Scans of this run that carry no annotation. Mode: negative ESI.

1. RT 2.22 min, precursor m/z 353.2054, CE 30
111.0071 635, 111.0444 1152, 134.0365 807, 135.0450 9999, 137.0231 629,
173.0451 5878, 175.0519 203, 179.0348 5693, 191.0558 7621

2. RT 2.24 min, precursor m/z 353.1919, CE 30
111.0442 638, 127.0395 779, 134.0381 500, 135.0446 9999, 137.0247 572,
155.0340 652, 173.0452 4797, 179.0352 4023, 191.0561 5585

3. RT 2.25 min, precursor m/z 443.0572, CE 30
201.0148 9657, 249.0586 9999

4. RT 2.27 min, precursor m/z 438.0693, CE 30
209.4547 3403, 392.0714 9999

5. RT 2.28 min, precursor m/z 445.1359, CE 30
161.0261 9999, 190.2596 7162

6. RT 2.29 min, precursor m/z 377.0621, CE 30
135.0451 9999, 177.0184 4941

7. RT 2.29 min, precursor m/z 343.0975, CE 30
110.4517 9999

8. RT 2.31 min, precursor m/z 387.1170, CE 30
135.0446 9999

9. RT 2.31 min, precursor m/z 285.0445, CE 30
119.0490 9999

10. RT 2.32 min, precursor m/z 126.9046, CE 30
126.9047 9999

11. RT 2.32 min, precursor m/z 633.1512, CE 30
633.1506 9999

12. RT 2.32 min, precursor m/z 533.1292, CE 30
191.0546 9999

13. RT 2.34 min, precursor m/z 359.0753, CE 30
136.1482 9999

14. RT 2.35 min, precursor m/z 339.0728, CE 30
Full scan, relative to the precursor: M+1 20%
177.0189 9999

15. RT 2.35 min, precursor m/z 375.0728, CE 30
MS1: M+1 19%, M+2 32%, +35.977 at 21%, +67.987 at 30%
201.0169 9999

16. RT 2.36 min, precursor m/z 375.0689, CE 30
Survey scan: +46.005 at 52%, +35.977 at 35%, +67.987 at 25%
174.5842 5468, 201.0146 9999

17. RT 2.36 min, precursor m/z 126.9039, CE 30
126.9040 9999

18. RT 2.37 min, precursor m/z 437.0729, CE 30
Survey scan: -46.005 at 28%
135.0454 1921, 161.0229 2466, 201.0177 3425, 391.0658 9999

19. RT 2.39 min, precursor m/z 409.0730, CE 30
135.0449 9999, 201.0133 7782

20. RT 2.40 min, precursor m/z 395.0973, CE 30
173.0444 9999

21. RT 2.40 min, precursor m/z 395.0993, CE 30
111.0425 4043, 173.0441 9999

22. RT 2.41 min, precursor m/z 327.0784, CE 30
129.0193 5600, 165.0556 9999

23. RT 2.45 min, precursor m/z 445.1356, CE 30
161.0234 9999, 237.2502 1810

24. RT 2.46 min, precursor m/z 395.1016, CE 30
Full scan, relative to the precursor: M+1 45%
135.0460 5327, 173.0465 9999

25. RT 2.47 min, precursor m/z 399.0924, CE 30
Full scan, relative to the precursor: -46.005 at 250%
135.0442 9999

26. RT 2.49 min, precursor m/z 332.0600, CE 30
131.0344 9999

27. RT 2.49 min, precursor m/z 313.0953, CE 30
151.0392 9999

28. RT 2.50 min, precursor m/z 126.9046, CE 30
126.9044 9999

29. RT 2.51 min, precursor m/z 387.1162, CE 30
135.0450 9999

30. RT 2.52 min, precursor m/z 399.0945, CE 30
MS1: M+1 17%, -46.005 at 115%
135.0446 9999

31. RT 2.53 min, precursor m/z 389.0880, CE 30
137.0233 9999, 217.0502 8632

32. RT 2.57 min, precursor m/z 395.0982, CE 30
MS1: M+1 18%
179.0375 4450, 233.0641 9999

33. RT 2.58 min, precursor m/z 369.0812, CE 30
207.0507 9999

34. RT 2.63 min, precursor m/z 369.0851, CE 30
207.0503 9999

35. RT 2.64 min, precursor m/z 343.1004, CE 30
137.0610 9999, 281.3529 3139

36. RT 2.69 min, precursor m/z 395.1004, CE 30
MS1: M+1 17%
173.0468 9999

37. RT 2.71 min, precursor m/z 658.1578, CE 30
191.0561 9999, 192.9971 7582, 377.7018 2311

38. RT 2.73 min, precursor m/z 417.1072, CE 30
152.0113 9999, 417.1070 5429

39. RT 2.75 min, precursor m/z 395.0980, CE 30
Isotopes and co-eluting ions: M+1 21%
173.0445 9999

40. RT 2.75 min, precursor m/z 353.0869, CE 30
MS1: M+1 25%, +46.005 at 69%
191.0551 9999

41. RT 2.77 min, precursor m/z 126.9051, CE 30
126.9069 9999

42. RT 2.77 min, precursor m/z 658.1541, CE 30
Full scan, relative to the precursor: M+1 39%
191.0573 9999, 385.0631 6274, 648.9575 1878

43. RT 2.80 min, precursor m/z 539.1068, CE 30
241.0004 9999, 515.3009 3069, 539.1049 9535

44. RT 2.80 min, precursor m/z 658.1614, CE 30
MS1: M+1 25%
191.0550 9999, 192.9956 5478

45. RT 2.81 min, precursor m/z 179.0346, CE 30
135.0448 9999

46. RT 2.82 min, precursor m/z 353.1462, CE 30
102.3172 1600, 191.0559 9999

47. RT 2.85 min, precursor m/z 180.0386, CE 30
135.0407 9999

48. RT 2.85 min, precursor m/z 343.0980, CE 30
135.0439 5683, 136.0486 9999, 181.0502 8456

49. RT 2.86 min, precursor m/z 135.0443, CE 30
134.0338 9999

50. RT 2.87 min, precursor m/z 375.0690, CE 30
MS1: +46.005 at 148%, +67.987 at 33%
201.0190 9999

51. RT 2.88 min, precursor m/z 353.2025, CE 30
127.0396 410, 135.0445 1213, 161.0241 313, 173.0442 441, 179.0345 205,
191.0558 9999, 191.1250 290

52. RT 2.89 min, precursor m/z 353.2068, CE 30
135.0447 811, 173.0456 451, 179.0354 328, 191.0558 9999, 191.1396 510

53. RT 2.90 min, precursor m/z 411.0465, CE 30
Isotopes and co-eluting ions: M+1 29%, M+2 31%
179.0357 7485, 201.0155 5336, 375.0713 9999

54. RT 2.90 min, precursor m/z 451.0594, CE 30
191.0541 9999

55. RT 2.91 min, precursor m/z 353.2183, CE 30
127.0401 454, 135.0448 793, 173.0450 553, 179.0347 276, 191.0560 9999,
191.1354 224, 191.1513 240

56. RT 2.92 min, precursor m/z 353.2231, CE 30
127.0395 378, 135.0445 831, 173.0450 590, 179.0345 328, 191.0560 9999,
191.1403 289, 191.1490 206

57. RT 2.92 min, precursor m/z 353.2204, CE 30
127.0395 361, 135.0449 920, 161.0240 219, 173.0451 652, 179.0343 316,
191.0559 9999, 191.1402 243, 191.1491 241

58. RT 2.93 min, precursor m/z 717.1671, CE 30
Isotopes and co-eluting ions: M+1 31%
375.0699 9999

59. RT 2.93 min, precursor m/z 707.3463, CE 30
173.0453 1473, 179.0342 1203, 191.0557 9999, 191.1518 264, 353.0884 4157

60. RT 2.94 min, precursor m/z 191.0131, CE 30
191.0558 9999

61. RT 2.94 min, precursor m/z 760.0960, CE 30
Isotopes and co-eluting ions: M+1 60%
407.0079 9999, 553.0714 8129, 598.0636 8686, 760.1001 4794

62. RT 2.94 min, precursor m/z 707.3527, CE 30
173.0451 1450, 179.0350 1210, 191.0558 9999, 353.0883 3935

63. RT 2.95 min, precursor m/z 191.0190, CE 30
109.0285 9999

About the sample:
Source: Ipomoea batatas
Acquired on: Shimadzu LCMS-9030
Study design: Leaf metabolite profiles of four sweet potato cultivars grown in a randomized block trial in South Africa were compared by untargeted LC-MS. The aim was to find biochemical differences between cultivars.
Material: leaves
Extract: 80% methanol
Method: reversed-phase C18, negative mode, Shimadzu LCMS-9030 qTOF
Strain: Jane
Run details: chromatography: Reversed phase; Shim pack Velox C18 (100 x 2.1 mm, 2.7 um)
Title: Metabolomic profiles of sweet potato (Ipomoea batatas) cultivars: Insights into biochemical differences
